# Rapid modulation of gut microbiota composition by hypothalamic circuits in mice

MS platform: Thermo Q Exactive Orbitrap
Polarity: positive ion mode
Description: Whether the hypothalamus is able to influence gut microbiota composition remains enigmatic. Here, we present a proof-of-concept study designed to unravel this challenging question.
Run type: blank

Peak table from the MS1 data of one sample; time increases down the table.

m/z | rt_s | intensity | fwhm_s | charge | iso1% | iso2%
300.9972 | 1204 | 1.5e4 | 61 | - | - | -
351.8537 | 1204 | 1.4e4 | 48 | - | - | -
64.0177 | 1204 | 1.3e4 | 29 | - | - | -
222.1485 | 1204 | 1.3e4 | 51 | - | - | -
95.0355 | 1204 | 1.3e4 | 276 | - | - | -
137.1029 | 1204 | 1.3e4 | 74 | - | - | -
334.8749 | 1204 | 1.1e4 | 29 | - | - | -
238.0037 | 1204 | 9.8e3 | 35 | - | - | -
79.0291 | 1207 | 4.4e5 | 48 | - | - | -
192.9444 | 1207 | 3.4e5 | 200 | - | - | -
61.0287 | 1207 | 1.3e5 | 51 | - | - | -
267.9624 | 1207 | 5.1e4 | 206 | - | - | -
126.0913 | 1207 | 3.2e4 | 366 | - | - | -
148.9352 | 1207 | 2.5e4 | 196 | - | - | -
100.0722 | 1207 | 2.3e4 | 109 | - | - | -
126.1277 | 1207 | 2.2e4 | 331 | - | - | -
171.9928 | 1207 | 2.1e4 | 238 | - | - | -
238.0271 | 1207 | 2.0e4 | 446 | - | - | -
83.0461 | 1207 | 1.6e4 | 77 | - | - | -
180.1018 | 1207 | 1.5e4 | 77 | - | - | -
348.0698 | 1207 | 1.4e4 | 22 | - | - | -
184.9330 | 1207 | 1.4e4 | 42 | - | - | -
212.0949 | 1207 | 1.4e4 | 42 | - | - | -
134.0964 | 1207 | 1.3e4 | 61 | - | - | -
166.1226 | 1207 | 1.3e4 | 87 | - | - | -
108.0808 | 1207 | 1.2e4 | 32 | - | - | -
165.9254 | 1210 | 9.5e4 | 206 | - | - | -
266.8766 | 1210 | 2.9e4 | 103 | - | - | -
362.8987 | 1210 | 2.7e4 | 170 | - | - | -
115.1229 | 1210 | 1.8e4 | 128 | - | - | -
244.9975 | 1210 | 1.6e4 | 113 | - | - | -
211.9517 | 1210 | 1.5e4 | 87 | - | - | -
131.0427 | 1210 | 1.4e4 | 109 | - | - | -
74.1135 | 1210 | 1.4e4 | 296 | - | - | -
233.9126 | 1210 | 1.4e4 | 74 | - | - | -
477.3090 | 1210 | 1.3e4 | 151 | - | - | -
77.0912 | 1210 | 1.2e4 | 45 | - | - | -
132.9872 | 1213 | 6.4e4 | 219 | - | - | -
201.9908 | 1213 | 4.9e4 | 90 | - | - | -
301.8845 | 1213 | 2.0e4 | 58 | - | - | -
108.0573 | 1213 | 1.8e4 | 29 | - | - | -
160.1331 | 1213 | 1.7e4 | 251 | - | - | -
158.9482 | 1213 | 1.4e4 | 35 | - | - | -
433.2830 | 1213 | 1.4e4 | 58 | - | - | -
199.9752 | 1216 | 2.0e5 | 392 | - | - | -
69.0448 | 1216 | 1.5e5 | 13 | - | - | -
134.0633 | 1216 | 1.3e5 | 164 | - | - | -
208.9182 | 1216 | 1.2e5 | 200 | - | - | -
89.0595 | 1216 | 1.6e4 | 32 | - | - | -
70.0652 | 1216 | 1.4e4 | 141 | - | - | -
152.0359 | 1216 | 1.3e4 | 51 | - | - | -
243.8898 | 1216 | 1.1e4 | 35 | - | - | -
114.0913 | 1220 | 1.9e5 | 572 | 1 | 9 | -
102.0549 | 1220 | 1.6e5 | 119 | - | - | -
277.9217 | 1220 | 9.8e4 | 200 | - | - | -
74.0942 | 1220 | 3.3e4 | 26 | - | - | -
210.1334 | 1220 | 3.2e4 | 293 | - | - | -
240.0046 | 1220 | 2.2e4 | 32 | - | - | -
233.9706 | 1220 | 2.1e4 | 84 | - | - | -
146.0811 | 1220 | 2.0e4 | 299 | - | - | -
125.0821 | 1220 | 1.7e4 | 173 | - | - | -
138.9533 | 1220 | 1.5e4 | 151 | - | - | -
217.9646 | 1220 | 1.5e4 | 45 | - | - | -
80.0260 | 1220 | 1.4e4 | 96 | - | - | -
277.9097 | 1220 | 1.4e4 | 42 | - | - | -
160.0967 | 1220 | 1.2e4 | 29 | - | - | -
338.8741 | 1220 | 1.2e4 | 51 | - | - | -
155.1178 | 1220 | 1.2e4 | 74 | - | - | -
254.1596 | 1220 | 1.1e4 | 45 | - | - | -
84.0574 | 1223 | 3.6e5 | 32 | - | - | -
94.0525 | 1223 | 3.5e5 | 71 | - | - | -
181.9881 | 1223 | 3.3e5 | 19 | 1 | 6 | -
151.0964 | 1223 | 2.0e5 | 505 | - | - | -
196.0038 | 1223 | 8.1e4 | 23 | - | - | -
198.9783 | 1223 | 4.1e4 | 23 | - | - | -
208.9490 | 1223 | 3.5e4 | 23 | - | - | -
191.9280 | 1223 | 2.8e4 | 212 | - | - | -
223.0145 | 1223 | 2.8e4 | 16 | - | - | -
142.0863 | 1223 | 2.3e4 | 267 | - | - | -
232.9117 | 1223 | 2.2e4 | 100 | - | - | -
140.9612 | 1223 | 2.1e4 | 13 | - | - | -
389.2568 | 1223 | 1.9e4 | 132 | - | - | -
190.0198 | 1223 | 1.9e4 | 39 | - | - | -
170.1287 | 1223 | 1.6e4 | 106 | - | - | -
85.0841 | 1223 | 1.5e4 | 35 | - | - | -
132.0655 | 1223 | 1.4e4 | 132 | - | - | -
196.9957 | 1223 | 1.0e4 | 26 | - | - | -
74.0601 | 1226 | 4.1e5 | 16 | - | - | -
144.1019 | 1226 | 3.4e4 | 556 | - | - | -
100.0790 | 1226 | 1.9e4 | 32 | - | - | -
171.9593 | 1226 | 1.6e4 | 13 | - | - | -
60.0810 | 1229 | 2.2e5 | 48 | - | - | -
168.1018 | 1229 | 2.1e4 | 482 | - | - | -
110.0600 | 1232 | 9.9e4 | 668 | - | - | -
108.0561 | 1232 | 1.5e4 | 55 | - | - | -
118.1225 | 1232 | 1.4e4 | 42 | - | - | -
155.1542 | 1232 | 1.4e4 | 23 | - | - | -
179.1177 | 1232 | 1.4e4 | 42 | - | - | -
133.0971 | 1236 | 1.0e4 | 29 | - | - | -
83.0807 | 1239 | 1.1e5 | 13 | - | - | -
